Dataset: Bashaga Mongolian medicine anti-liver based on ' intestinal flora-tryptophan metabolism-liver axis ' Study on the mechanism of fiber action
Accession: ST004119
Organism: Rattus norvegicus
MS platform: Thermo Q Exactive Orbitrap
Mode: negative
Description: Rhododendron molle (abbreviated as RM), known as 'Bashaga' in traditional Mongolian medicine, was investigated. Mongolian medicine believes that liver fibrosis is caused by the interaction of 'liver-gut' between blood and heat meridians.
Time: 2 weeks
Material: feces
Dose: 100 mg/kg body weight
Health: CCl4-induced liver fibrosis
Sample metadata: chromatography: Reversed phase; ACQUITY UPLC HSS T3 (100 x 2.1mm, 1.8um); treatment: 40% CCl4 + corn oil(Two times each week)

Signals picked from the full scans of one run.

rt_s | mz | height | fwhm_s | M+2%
177 | 279.0544 | 1.4e5 | 28 | -
177 | 235.1182 | 1.2e5 | 13 | -
177 | 244.1188 | 1.2e5 | 23 | -
177 | 401.1022 | 1.1e5 | 8 | -
177 | 228.0510 | 7.3e4 | 13 | -
177 | 243.0508 | 7.1e4 | 17 | -
177 | 339.0758 | 6.6e4 | 21 | -
177 | 344.1826 | 6.2e4 | 10 | -
177 | 309.1095 | 5.2e4 | 15 | -
177 | 281.1142 | 5.0e4 | 38 | -
177 | 127.0389 | 5.0e4 | 19 | -
177 | 282.1095 | 5.0e4 | 13 | -
177 | 327.1198 | 4.7e4 | 13 | -
177 | 291.1088 | 4.4e4 | 10 | -
177 | 328.0520 | 4.3e4 | 11 | -
179 | 173.0810 | 4.6e5 | 19 | -
179 | 295.0856 | 3.2e5 | 13 | -
179 | 246.0983 | 2.3e5 | 13 | -
179 | 242.0667 | 1.1e5 | 19 | -
179 | 247.0279 | 9.1e4 | 21 | -
179 | 255.9917 | 9.0e4 | 17 | -
179 | 253.0749 | 8.6e4 | 17 | -
179 | 168.0656 | 7.9e4 | 15 | -
179 | 212.0559 | 7.7e4 | 21 | -
179 | 329.1354 | 7.0e4 | 17 | -
179 | 293.1145 | 6.8e4 | 26 | -
179 | 199.0605 | 5.6e4 | 28 | -
179 | 303.0179 | 5.3e4 | 23 | -
181 | 147.0652 | 4.0e5 | 11 | -
181 | 215.0015 | 2.4e5 | 8 | -
181 | 231.0386 | 2.2e5 | 8 | -
181 | 258.0982 | 1.8e5 | 11 | -
181 | 230.1030 | 1.8e5 | 13 | -
181 | 164.0707 | 1.7e5 | 8 | -
181 | 251.0597 | 1.4e5 | 21 | -
181 | 334.1410 | 1.3e5 | 8 | -
181 | 271.0935 | 1.3e5 | 15 | -
181 | 284.0598 | 1.1e5 | 11 | -
181 | 178.0501 | 1.0e5 | 11 | -
181 | 226.0716 | 9.4e4 | 30 | -
181 | 218.0123 | 8.3e4 | 21 | -
181 | 231.0206 | 8.3e4 | 15 | -
181 | 752.2723 | 7.7e4 | 8 | -
181 | 223.0642 | 7.6e4 | 11 | -
181 | 225.0876 | 7.3e4 | 32 | -
181 | 320.0889 | 7.3e4 | 36 | -
181 | 263.0775 | 6.9e4 | 23 | -
181 | 143.0339 | 5.9e4 | 11 | -
181 | 230.9596 | 4.7e4 | 13 | -
181 | 375.0762 | 4.4e4 | 15 | -
181 | 112.9980 | 4.0e4 | 38 | -
183 | 281.0989 | 4.1e5 | 6 | -
183 | 305.1606 | 3.9e5 | 19 | -
183 | 275.1137 | 3.7e5 | 17 | -
183 | 232.0281 | 3.5e5 | 27 | -
183 | 269.1143 | 2.3e5 | 13 | -
183 | 281.0891 | 1.9e5 | 8 | -
183 | 277.1292 | 1.8e5 | 17 | -
183 | 146.0812 | 1.8e5 | 13 | -
183 | 323.0805 | 1.6e5 | 23 | -
183 | 201.1238 | 1.6e5 | 11 | -
183 | 231.1347 | 1.3e5 | 8 | -
183 | 161.0809 | 1.2e5 | 17 | -
183 | 307.1761 | 1.1e5 | 11 | -
183 | 299.0803 | 1.1e5 | 13 | -
183 | 159.0296 | 1.0e5 | 25 | -
183 | 286.0924 | 1.0e5 | 25 | -
183 | 249.0437 | 1.0e5 | 30 | -
183 | 258.1459 | 9.9e4 | 11 | -
183 | 229.0826 | 9.2e4 | 21 | -
183 | 205.1075 | 8.5e4 | 13 | -
183 | 289.0499 | 8.3e4 | 19 | -
183 | 364.1515 | 8.2e4 | 11 | -
183 | 213.0875 | 7.7e4 | 17 | -
183 | 256.0825 | 7.6e4 | 28 | -
183 | 175.0256 | 7.4e4 | 9 | -
183 | 353.1364 | 7.2e4 | 8 | -
183 | 297.1092 | 6.9e4 | 21 | -
183 | 312.1200 | 6.6e4 | 13 | -
183 | 358.1982 | 6.2e4 | 21 | -
183 | 207.9180 | 4.6e4 | 23 | -
183 | 272.1140 | 3.7e4 | 19 | -
183 | 146.9601 | 3.4e4 | 19 | -
183 | 307.8560 | 3.2e4 | 15 | -
185 | 219.1233 | 2.4e5 | 15 | -
185 | 273.1345 | 2.2e5 | 11 | -
185 | 253.1192 | 2.1e5 | 13 | -
185 | 173.0446 | 1.7e5 | 17 | -
185 | 227.1397 | 1.6e5 | 11 | -
185 | 187.0968 | 1.6e5 | 15 | -
185 | 200.0921 | 1.5e5 | 15 | -
185 | 231.0328 | 1.3e5 | 19 | -
185 | 273.0981 | 1.3e5 | 19 | -
185 | 191.0376 | 1.2e5 | 11 | -
185 | 171.0654 | 1.2e5 | 15 | -
185 | 317.0335 | 1.2e5 | 17 | -
185 | 321.0650 | 1.2e5 | 23 | -
185 | 230.0123 | 9.3e4 | 21 | -
185 | 202.1078 | 8.5e4 | 9 | -
185 | 263.1499 | 8.1e4 | 9 | -
